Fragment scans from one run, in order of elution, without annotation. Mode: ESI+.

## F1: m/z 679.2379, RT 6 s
365.134 100
337.102 28
366.146 27
338.109 23
365.041 12
339.127 8
604.267 7
631.791 7
330.940 6
531.228 6

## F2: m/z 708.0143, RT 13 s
89.104 100
708.009 62
705.981 43
582.016 15
659.789 15
689.987 14
84.906 12
478.891 12
632.877 12
268.983 11

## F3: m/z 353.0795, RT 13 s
353.079 100
351.213 21
272.067 13
318.997 11
341.251 11
345.920 10
343.901 9
331.048 9
158.985 9
162.924 8

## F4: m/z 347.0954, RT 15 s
347.096 100
168.063 2
272.067 2
203.055 2
191.037 2
258.069 2
281.069 2
257.060 1
345.062 1
200.044 1

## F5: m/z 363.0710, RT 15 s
272.064 100
363.066 80
191.041 28
203.055 18
118.083 15
275.069 14
85.022 14
225.058 13
237.028 11
270.967 11

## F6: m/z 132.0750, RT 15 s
132.074 100
90.052 14
106.019 4
123.026 4
112.033 4
88.007 4
119.947 4
87.050 3

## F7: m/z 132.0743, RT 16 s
132.075 100
90.049 21
124.025 12
90.091 12
114.066 10
112.038 8
115.044 8

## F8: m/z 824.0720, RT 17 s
203.054 100
644.009 56
645.013 15
365.113 8
204.053 7
205.065 7
496.080 5
165.010 5
201.072 5
643.955 5

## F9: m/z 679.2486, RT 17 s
365.140 100
337.106 36
366.142 34
338.114 17
355.957 7
313.376 7
242.050 6
335.099 6
318.973 6
361.094 5

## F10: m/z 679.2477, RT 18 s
365.137 100
337.105 63
366.135 18
339.111 11
338.109 10
622.022 9
471.069 9
303.079 8
384.014 8
203.056 7

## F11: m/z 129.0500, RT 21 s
129.051 100
101.022 9
114.039 8
127.118 7
126.961 6
84.957 6
84.030 5
84.051 5
110.971 5

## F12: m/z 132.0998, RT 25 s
86.093 100
132.099 52
108.981 8
113.973 5
99.004 4

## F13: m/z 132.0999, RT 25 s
86.093 100
132.101 67
118.015 8
101.023 6
129.035 6
90.901 5
102.966 3
122.021 3

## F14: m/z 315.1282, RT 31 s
149.058 100
150.061 13
105.031 11
149.022 3

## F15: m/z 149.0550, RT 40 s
149.059 100
105.030 13
121.053 3
131.999 2
105.931 2

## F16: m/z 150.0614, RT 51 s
105.027 100
150.060 85
146.000 33
128.976 21

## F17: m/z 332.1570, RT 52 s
149.057 100
150.062 27
258.879 12
255.876 10
151.061 9
197.004 9
259.863 8
263.986 8
115.032 7
189.027 7

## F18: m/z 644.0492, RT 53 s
641.004 100
336.856 55
555.982 49
441.529 45
635.248 43
507.079 42
471.022 40
641.504 39
523.766 36
392.985 34

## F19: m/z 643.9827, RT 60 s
641.000 100
251.998 44
337.111 42
534.944 41
503.917 37
514.109 35
537.998 35
589.559 35
266.987 32
602.025 31

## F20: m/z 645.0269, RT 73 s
645.028 100
315.125 23
149.053 22
337.105 22
502.415 19
517.062 18
371.054 17
586.891 16
559.039 15
633.583 14

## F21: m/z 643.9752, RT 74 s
602.030 100
118.930 54
641.014 51
555.767 48
294.915 43
622.034 39
641.310 39
585.386 38
498.920 36
427.938 33

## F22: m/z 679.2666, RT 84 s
365.134 100
337.104 51
366.140 29
336.994 7
495.876 7
622.022 7
494.844 7
405.020 6
407.017 6
631.153 6

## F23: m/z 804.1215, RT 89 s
183.098 100
184.103 15
644.014 11
452.862 5
582.405 5
181.082 4
622.031 4
531.984 4
551.006 4
657.956 3

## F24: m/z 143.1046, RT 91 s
143.106 100
125.095 46
97.098 32
107.084 15
83.016 14
131.978 11
97.964 8
126.062 8
83.082 8
90.948 7

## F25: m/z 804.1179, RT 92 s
183.099 100
184.099 19
644.011 11
481.026 5
427.078 4
645.008 4
787.021 4
518.359 3
457.419 3
752.944 3

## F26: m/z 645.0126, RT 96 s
645.008 100
602.010 46
641.518 37
526.448 35
444.918 31
362.796 30
337.113 29
338.991 29
487.898 28
115.033 26

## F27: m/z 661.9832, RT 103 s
659.985 100
622.027 23
337.102 15
661.985 14
351.123 13
660.077 12
169.046 9
612.983 8
209.077 8
495.944 8

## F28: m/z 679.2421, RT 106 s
365.134 100
337.113 25
366.142 21
338.108 20
489.825 9
339.111 8
234.919 8
340.115 8
546.285 8
319.147 8

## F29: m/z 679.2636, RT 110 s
365.137 100
337.108 44
366.141 26
338.111 7
618.536 7
427.114 6
507.974 6
426.190 5
600.788 4
243.102 4

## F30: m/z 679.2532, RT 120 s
365.137 100
337.101 40
366.158 19
338.085 8
337.061 8
361.108 5
532.946 5
178.085 5
662.624 5
505.069 5

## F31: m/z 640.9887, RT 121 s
622.038 100
602.018 89
269.927 84
325.269 82
296.057 74
267.976 71
302.076 66
300.895 63
542.516 63
233.113 61

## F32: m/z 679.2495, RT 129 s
365.133 100
337.105 95
366.136 50
609.689 8
338.115 8
168.069 7
405.486 7
562.945 7
428.247 7
522.984 7

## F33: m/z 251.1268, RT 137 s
251.126 100
206.031 12
143.976 8
208.953 8
233.030 8
99.114 7
234.948 6
86.095 6
209.941 5

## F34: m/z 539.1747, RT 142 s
539.174 100
322.220 10
337.102 9
518.070 8
265.012 8
429.014 7
399.059 7
384.436 6
520.449 6
424.889 6

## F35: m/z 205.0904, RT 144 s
205.091 100
183.075 13
133.092 8
104.027 8
184.080 8
186.070 7
158.971 6
149.096 5
159.027 4

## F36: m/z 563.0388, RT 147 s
293.016 100
337.106 30
481.258 25
123.050 16
294.016 13
547.063 13
327.082 12
271.031 12
551.678 12
253.989 11

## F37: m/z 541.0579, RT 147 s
271.034 100
156.008 33
273.024 19
227.063 8
270.929 8
297.222 7
520.189 7
199.088 6
371.070 6
246.088 6

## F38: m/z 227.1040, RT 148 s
227.102 100
163.939 18
215.023 13
210.168 9
196.087 9
161.063 8
180.057 8
184.098 8
205.086 7
128.941 7

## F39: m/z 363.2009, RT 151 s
363.203 100
215.058 33
163.073 32
344.047 20
151.034 19
232.074 19
270.048 19
112.990 19
190.082 19
294.874 18

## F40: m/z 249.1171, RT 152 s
249.117 100
227.109 14
238.069 7
169.060 5
174.989 5
188.079 5
198.978 5
227.039 5
231.122 5
151.097 4

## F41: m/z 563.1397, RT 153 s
563.134 100
337.105 48
527.156 14
387.137 14
338.107 12
365.087 12
231.049 10
511.660 10
149.057 9
159.058 9

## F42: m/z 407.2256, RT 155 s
407.227 100
337.108 25
249.065 12
285.069 12
322.352 12
325.129 12
334.087 11
274.123 10
349.127 10
194.980 9

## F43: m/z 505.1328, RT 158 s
505.131 100
437.262 8
149.061 6
331.024 6
486.425 6
195.173 6
331.112 6
459.223 6
491.799 6
329.056 6

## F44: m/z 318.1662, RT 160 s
318.169 100
150.062 40
149.061 21
275.121 13
316.150 13
138.019 10
234.065 10
215.151 9
288.046 9
301.037 8

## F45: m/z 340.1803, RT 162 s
340.179 100
338.109 98
163.075 23
203.057 4
105.028 4
222.084 4
181.035 4
197.122 4
338.177 3
301.955 3

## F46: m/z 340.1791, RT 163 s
338.107 100
163.074 14
340.178 8
215.019 5
307.148 5
282.091 4
124.080 4
163.042 4
252.243 4
260.129 3

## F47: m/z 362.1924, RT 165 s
362.194 100
163.073 30
301.150 7
181.045 7
207.980 6
233.110 6
310.091 6
295.076 6
167.072 6
173.139 6

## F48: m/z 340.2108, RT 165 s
338.108 100
163.074 17
133.083 5
155.100 5
89.056 5
304.146 4
181.040 4
148.017 3
217.142 3
318.142 3

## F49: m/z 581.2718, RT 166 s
267.156 100
268.160 18
337.110 12
265.146 10
338.116 8
579.253 5
294.090 5
361.067 4
228.049 3
273.061 3

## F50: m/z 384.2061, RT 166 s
384.206 100
380.422 4
381.706 4
366.210 3
188.090 3
203.098 3
283.121 3
293.101 3
369.113 2
316.824 2

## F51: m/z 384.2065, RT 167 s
384.210 100
194.054 11
89.060 10
315.106 9
197.049 9
260.052 8
283.175 8
363.379 8
370.107 8
349.224 7

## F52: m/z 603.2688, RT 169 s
415.166 100
416.168 20
245.071 13
263.081 11
433.174 6
418.171 5
337.098 4
365.133 4
227.066 4
264.085 3

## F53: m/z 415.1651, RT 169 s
415.164 100
245.071 91
263.081 55
227.060 50
89.055 18
166.091 14
246.071 10
188.108 10
413.195 9
149.076 8

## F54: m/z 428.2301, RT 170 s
428.234 100
232.068 16
144.079 8
188.105 6
371.298 6
282.150 5
326.059 5
425.717 5
144.992 5
251.124 5

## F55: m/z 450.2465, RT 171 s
450.245 100
447.749 17
439.750 7
409.065 6
232.123 5
389.061 5
407.061 5
448.230 5
442.469 4
241.989 4

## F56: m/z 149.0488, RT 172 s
105.032 100
133.011 34
123.007 32
124.996 31
116.988 27

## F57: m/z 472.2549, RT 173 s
472.256 100
469.753 23
469.240 20
470.254 17
277.083 14
247.992 11
177.044 10
398.219 10
469.306 10
297.146 9

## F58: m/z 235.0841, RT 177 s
233.079 100
235.086 76
194.957 4

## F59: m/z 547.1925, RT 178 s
337.106 100
338.108 25
233.080 10
339.102 4

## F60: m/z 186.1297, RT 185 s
163.113 100
181.123 24
127.092 23
146.102 15
123.116 10
93.035 10
186.129 10
105.028 9
162.064 9
173.963 8

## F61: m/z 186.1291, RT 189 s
163.115 100
186.127 31
164.115 22
181.126 22
145.100 19
75.022 14
181.948 12
117.077 12
127.086 11
89.040 9

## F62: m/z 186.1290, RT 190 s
163.115 100
145.106 37
181.127 36
186.129 20
127.091 14
164.052 10
170.060 8
79.015 7
181.041 7
84.957 7

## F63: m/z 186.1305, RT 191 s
163.114 100
181.127 25
186.133 20
127.090 18
75.022 7
99.056 6
128.944 6
165.120 6
145.104 5
181.963 5

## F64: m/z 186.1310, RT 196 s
163.114 100
181.124 42
186.129 25
145.103 24
163.938 18
181.949 13
111.047 11
140.994 11
127.092 10
99.064 8

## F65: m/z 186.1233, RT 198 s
163.114 100
181.125 27
145.104 25
76.026 10
127.090 8
75.021 7
164.114 7
163.942 6
144.953 5
98.965 4

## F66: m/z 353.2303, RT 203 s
353.232 100
351.207 22
331.070 11
346.058 10
318.997 8
230.154 8
312.020 8
127.073 7
292.006 7
339.007 7

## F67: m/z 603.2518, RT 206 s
365.137 100
261.113 31
366.138 20
367.173 6
386.096 5
542.672 5
377.139 4
296.105 4
430.238 4
545.003 4

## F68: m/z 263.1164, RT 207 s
261.111 100
263.117 27
243.914 8
129.001 7
179.962 7
139.070 6
202.090 6
203.030 6
246.863 5
154.979 5

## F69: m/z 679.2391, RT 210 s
365.136 100
337.109 34
366.139 33
338.110 11
367.139 11
313.058 10
558.178 8
579.320 7
627.229 7
421.024 7

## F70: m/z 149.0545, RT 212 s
149.058 100
105.030 26
106.037 10
131.927 5

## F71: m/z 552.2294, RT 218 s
529.212 100
511.209 39
530.211 34
337.104 17
395.228 16
531.200 11
547.224 11
413.237 11
414.220 10
404.226 9

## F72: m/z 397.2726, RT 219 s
397.272 100
337.103 13
377.012 13
209.114 12
99.076 11
356.998 10
310.917 9
279.020 9
210.934 8
219.071 8

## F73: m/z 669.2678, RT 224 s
337.103 100
353.099 98
669.272 34
423.075 18
354.110 16
609.248 16
365.137 14
441.656 12
622.018 11
454.943 11

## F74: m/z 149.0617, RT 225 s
149.058 100
105.032 20
123.030 4

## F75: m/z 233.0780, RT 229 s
233.077 100
105.031 20
193.032 8
222.095 7
188.089 7
210.016 7
209.064 6
204.931 5
100.983 5
150.935 4

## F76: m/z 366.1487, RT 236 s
297.991 100
216.004 91
149.138 82
151.145 79
228.913 79
318.198 74
135.038 71
348.289 71
191.137 68
347.348 68

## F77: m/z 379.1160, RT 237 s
379.117 100
377.225 14
330.114 9
350.224 8
369.018 8
359.091 7
313.232 7
377.025 7
264.203 7
331.096 7

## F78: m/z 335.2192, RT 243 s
335.223 100
149.059 9
244.046 6
133.015 5
333.201 5
233.053 5
232.951 5
128.115 4
250.045 4
267.088 4

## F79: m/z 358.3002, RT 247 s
215.177 100
247.171 44
275.197 40
163.083 36
248.173 34
147.117 32
167.107 30
301.212 30
221.143 28
311.040 28

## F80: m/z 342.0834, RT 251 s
149.058 100
283.026 88
105.030 82
342.082 23
265.018 23
163.075 18
284.030 15
150.063 10
238.997 10
340.116 9

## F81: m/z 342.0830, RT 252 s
149.058 100
105.030 84
283.027 75
163.075 34
265.016 24
342.082 23
238.999 14
284.031 11
340.252 10
150.063 10

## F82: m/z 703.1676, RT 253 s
407.055 100
409.055 39
389.045 24
410.056 17
390.204 10
408.057 9
653.983 8
334.110 7
305.026 7
669.326 7

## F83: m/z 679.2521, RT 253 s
365.137 100
337.107 44
366.138 20
338.109 12
339.112 7
367.140 6
298.097 4
367.205 3

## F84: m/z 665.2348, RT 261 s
351.123 100
337.106 49
338.111 18
352.116 15
299.143 9
585.200 8
498.269 6
381.185 5
559.339 5
624.037 5

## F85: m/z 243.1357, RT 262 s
243.136 100
171.971 10
173.000 8
232.119 8
207.220 6

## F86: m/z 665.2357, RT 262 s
351.121 100
337.103 79
338.103 25
663.420 19
339.109 13
622.021 10
513.001 9
341.196 8
175.093 7
196.115 7

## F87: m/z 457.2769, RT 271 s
457.282 100
424.049 12
445.751 11
243.112 9
393.952 8
147.078 8
437.112 7
81.065 7
378.148 6
247.018 6

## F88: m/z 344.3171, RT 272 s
163.073 100
255.233 78
344.318 65
105.032 19
164.081 14
256.233 12
310.219 10
266.332 7
300.897 7
117.032 6

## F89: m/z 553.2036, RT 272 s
553.206 100
551.319 11
551.659 10
551.564 7
149.059 5
388.299 5
431.164 4
333.092 3
505.064 3
181.164 3

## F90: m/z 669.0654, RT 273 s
669.059 100
667.077 20
365.137 18
353.169 15
667.406 15
666.724 13
232.133 12
276.163 12
164.106 11
144.075 11

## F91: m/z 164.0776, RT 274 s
105.031 100
164.076 33
106.035 12

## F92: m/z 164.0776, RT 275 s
105.030 100
164.078 42
106.035 5

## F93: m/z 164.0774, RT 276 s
105.030 100
164.078 48
106.033 16

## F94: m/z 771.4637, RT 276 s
771.460 100
769.480 15
768.981 11
133.083 10
365.139 5
221.139 5
427.101 4
291.237 4
177.113 4
445.122 3

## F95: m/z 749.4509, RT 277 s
749.446 100
746.970 18
747.475 11
133.084 6
177.114 5
291.234 3
188.104 2
243.150 2
89.056 2
199.126 2

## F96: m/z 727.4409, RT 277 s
727.433 100
725.460 13
724.953 12
177.110 9
133.084 7
199.123 5
291.235 5
381.113 3
89.056 3
144.077 3

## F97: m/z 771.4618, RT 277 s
771.462 100
769.488 11
768.975 10
365.134 6
177.114 3
768.453 3
265.163 3
291.229 3
232.126 3
427.119 2

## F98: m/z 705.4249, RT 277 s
365.137 100
705.422 31
366.140 19
702.941 4

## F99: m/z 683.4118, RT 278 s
683.409 100
366.140 19
365.138 17
680.931 9
681.434 8
338.108 6
337.105 6
133.087 5
177.113 4
221.138 4

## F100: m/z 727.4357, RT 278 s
727.435 100
724.960 11
725.458 9
133.084 6
89.059 3
177.111 2
335.258 2
291.226 2
716.451 2
716.947 2

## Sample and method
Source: Homo sapiens
Mass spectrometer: maXis
Sample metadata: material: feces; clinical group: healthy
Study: DrugMetabolism
